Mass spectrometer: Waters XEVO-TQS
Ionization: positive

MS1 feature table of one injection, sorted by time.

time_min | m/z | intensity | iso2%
3.11 | 235.435 | 2.5e6 | -
3.11 | 148.730 | 2.4e6 | -
3.14 | 127.790 | 5.5e6 | -
3.14 | 148.859 | 3.8e6 | -
3.14 | 222.948 | 3.6e6 | -
3.14 | 234.859 | 3.2e6 | -
3.14 | 139.125 | 3.1e6 | -
3.14 | 233.962 | 2.9e6 | -
3.14 | 233.770 | 2.7e6 | -
3.14 | 161.282 | 2.6e6 | -
3.14 | 234.026 | 2.6e6 | -
3.14 | 134.322 | 2.1e6 | -
3.14 | 198.807 | 2.0e6 | -
3.18 | 131.120 | 2.8e7 | -
3.18 | 131.056 | 2.8e7 | -
3.18 | 130.864 | 2.4e7 | -
3.18 | 130.736 | 2.4e7 | -
3.18 | 131.248 | 2.4e7 | -
3.18 | 131.312 | 2.3e7 | -
3.18 | 130.800 | 2.2e7 | -
3.18 | 131.184 | 2.1e7 | -
3.18 | 130.672 | 1.9e7 | -
3.18 | 131.376 | 1.7e7 | -
3.18 | 224.165 | 4.1e6 | -
3.18 | 170.695 | 3.1e6 | -
3.18 | 114.405 | 2.7e6 | -
3.18 | 223.268 | 2.5e6 | -
3.18 | 102.238 | 2.4e6 | -
3.21 | 293.320 | 3.2e6 | -
3.21 | 114.149 | 3.2e6 | -
3.21 | 222.820 | 3.1e6 | -
3.21 | 217.249 | 2.4e6 | -
3.21 | 198.935 | 2.3e6 | -
3.21 | 194.453 | 2.3e6 | -
3.21 | 181.133 | 1.9e6 | -
3.21 | 117.607 | 1.9e6 | -
3.21 | 177.291 | 1.8e6 | -
3.21 | 98.075 | 1.7e6 | -
3.25 | 101.277 | 3.3e6 | -
3.25 | 129.775 | 2.9e6 | -
3.25 | 128.494 | 2.8e6 | -
3.25 | 129.711 | 2.5e6 | -
3.25 | 222.628 | 2.3e6 | -
3.28 | 84.626 | 4.7e6 | -
3.28 | 134.194 | 3.5e6 | -
3.28 | 84.690 | 3.5e6 | -
3.28 | 293.192 | 2.7e6 | -
3.28 | 179.084 | 2.5e6 | -
3.28 | 163.075 | 1.9e6 | -
3.28 | 194.581 | 1.8e6 | -
3.31 | 130.928 | 2.7e7 | -
3.31 | 130.800 | 2.0e7 | -
3.31 | 161.154 | 4.2e6 | -
3.31 | 195.285 | 4.2e6 | -
3.31 | 149.179 | 3.5e6 | -
3.31 | 128.430 | 3.4e6 | -
3.31 | 85.331 | 2.1e6 | -
3.31 | 138.804 | 1.5e6 | -
3.35 | 112.164 | 7.2e6 | -
3.35 | 282.947 | 2.6e6 | -
3.35 | 295.945 | 2.5e6 | -
3.35 | 129.903 | 2.3e6 | -
3.35 | 199.127 | 2.1e6 | -
3.35 | 55.871 | 1.4e6 | -
3.38 | 87.188 | 5.3e6 | -
3.38 | 121.898 | 3.9e6 | -
3.38 | 139.189 | 2.5e6 | -
3.38 | 196.246 | 2.4e6 | -
3.38 | 148.730 | 2.1e6 | -
3.38 | 166.981 | 1.8e6 | -
3.42 | 160.577 | 3.6e6 | -
3.42 | 113.381 | 2.8e6 | -
3.42 | 222.756 | 2.7e6 | -
3.42 | 113.637 | 2.4e6 | -
3.45 | 87.060 | 7.2e6 | -
3.45 | 86.932 | 7.1e6 | -
3.45 | 220.707 | 3.8e6 | -
3.45 | 155.070 | 3.3e6 | -
3.45 | 239.085 | 3.3e6 | -
3.45 | 113.829 | 3.0e6 | -
3.45 | 177.163 | 2.8e6 | -
3.45 | 152.957 | 2.7e6 | -
3.45 | 153.918 | 2.7e6 | -
3.45 | 155.198 | 2.7e6 | -
3.45 | 113.573 | 2.7e6 | -
3.45 | 84.754 | 2.6e6 | -
3.45 | 82.961 | 1.9e6 | -
3.48 | 222.692 | 3.5e6 | -
3.48 | 146.105 | 2.3e6 | -
3.48 | 198.999 | 2.1e6 | -
3.48 | 96.730 | 1.8e6 | -
3.52 | 224.357 | 4.6e6 | -
3.52 | 178.828 | 2.9e6 | -
3.52 | 169.030 | 2.7e6 | -
3.55 | 127.918 | 8.4e6 | -
3.55 | 127.790 | 6.1e6 | -
3.55 | 127.854 | 6.0e6 | -
3.55 | 127.662 | 5.6e6 | -
3.55 | 235.563 | 2.9e6 | -
3.55 | 169.094 | 2.9e6 | -
